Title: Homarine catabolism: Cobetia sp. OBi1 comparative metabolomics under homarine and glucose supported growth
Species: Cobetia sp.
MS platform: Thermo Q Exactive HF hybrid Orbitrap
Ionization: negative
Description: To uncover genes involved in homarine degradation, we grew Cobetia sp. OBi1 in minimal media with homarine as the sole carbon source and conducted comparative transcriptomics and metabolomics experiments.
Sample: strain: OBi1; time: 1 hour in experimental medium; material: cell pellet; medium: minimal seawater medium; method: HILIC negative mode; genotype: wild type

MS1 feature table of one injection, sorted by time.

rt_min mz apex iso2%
1.82 144.056 8.6e4 -
1.82 162.067 8.4e4 -
1.82 177.077 7.7e4 -
1.82 108.056 7.4e4 -
1.82 173.082 7.3e4 -
1.82 116.024 6.9e4 -
1.82 146.071 6.7e4 -
1.82 198.078 6.3e4 -
1.82 161.082 5.2e4 -
1.82 119.060 5.0e4 -
1.82 187.062 4.8e4 -
1.82 133.040 4.0e4 -
1.82 165.077 3.6e4 -
1.82 89.042 3.3e4 -
1.84 227.107 9.7e4 -
1.84 185.027 8.0e4 -
1.84 61.027 6.3e4 -
1.86 97.028 3.1e4 -
1.86 170.027 2.7e4 -
1.88 171.102 1.1e5 -
1.88 381.089 6.8e4 -
1.88 311.902 3.4e4 -
1.88 201.981 3.1e4 -
1.88 244.001 2.9e4 -
1.88 135.030 2.6e4 -
1.89 76.987 1.4e5 -
1.89 129.055 1.4e5 -
1.89 90.009 1.2e5 -
1.89 122.035 1.1e5 -
1.89 93.008 8.7e4 -
1.89 103.014 3.9e4 -
1.89 98.035 3.6e4 -
1.89 127.075 3.5e4 -
1.89 164.082 2.8e4 -
1.91 179.034 6.9e4 -
1.91 206.046 3.8e4 -
1.91 152.034 3.5e4 -
1.93 228.160 8.8e4 -
1.93 383.096 6.6e4 -
1.93 227.157 3.8e4 -
1.94 163.039 8.2e4 -
1.94 157.011 4.2e4 -
1.94 63.991 3.5e4 -
1.96 336.899 6.4e4 -
1.96 198.954 3.6e4 -
1.96 155.070 3.5e4 -
1.98 149.060 1.5e5 -
1.98 199.007 8.1e4 -
1.98 61.027 5.5e4 -
1.98 300.171 3.8e4 -
2.00 76.987 1.6e5 -
2.00 66.009 1.3e5 -
2.00 183.102 1.1e5 -
2.00 137.023 6.4e4 -
2.00 296.142 5.2e4 -
2.00 258.921 5.0e4 -
2.00 190.073 4.0e4 -
2.00 199.097 2.9e4 -
2.03 130.040 1.7e5 -
2.03 131.035 1.2e5 -
2.03 175.062 8.3e4 -
2.03 135.067 6.8e4 -
2.03 162.067 6.4e4 -
2.03 162.078 4.5e4 -
2.03 61.004 3.9e4 -
2.03 133.040 3.4e4 -
2.03 193.066 2.7e4 -
2.03 244.001 2.7e4 -
2.05 61.001 1.4e5 -
2.05 159.102 6.7e4 -
2.06 171.011 2.4e5 -
2.06 149.076 9.1e4 -
2.06 339.200 8.8e4 -
2.06 157.011 5.6e4 -
2.06 148.070 3.8e4 -
2.06 219.175 3.1e4 -
2.08 146.024 7.1e4 -
2.08 113.060 4.0e4 -
2.08 88.987 2.7e4 -
2.10 131.070 2.5e5 -
2.10 163.062 1.5e5 -
2.10 191.093 3.7e4 -
2.10 119.060 3.6e4 -
2.10 112.039 3.5e4 -
2.10 225.089 3.5e4 -
2.10 233.924 3.0e4 -
2.10 185.010 2.8e4 -
2.10 204.088 2.7e4 -
2.12 214.145 5.3e4 -
2.13 61.009 3.6e4 -
2.15 157.086 1.1e5 -
2.17 159.029 1.3e5 -
2.17 173.082 6.6e4 -
2.17 366.035 3.0e4 -
2.18 140.071 2.9e4 -
2.22 115.039 2.5e5 -
2.22 169.086 8.5e4 -
2.22 69.008 4.5e4 -
2.23 241.073 7.1e4 -
2.23 227.152 4.1e4 -
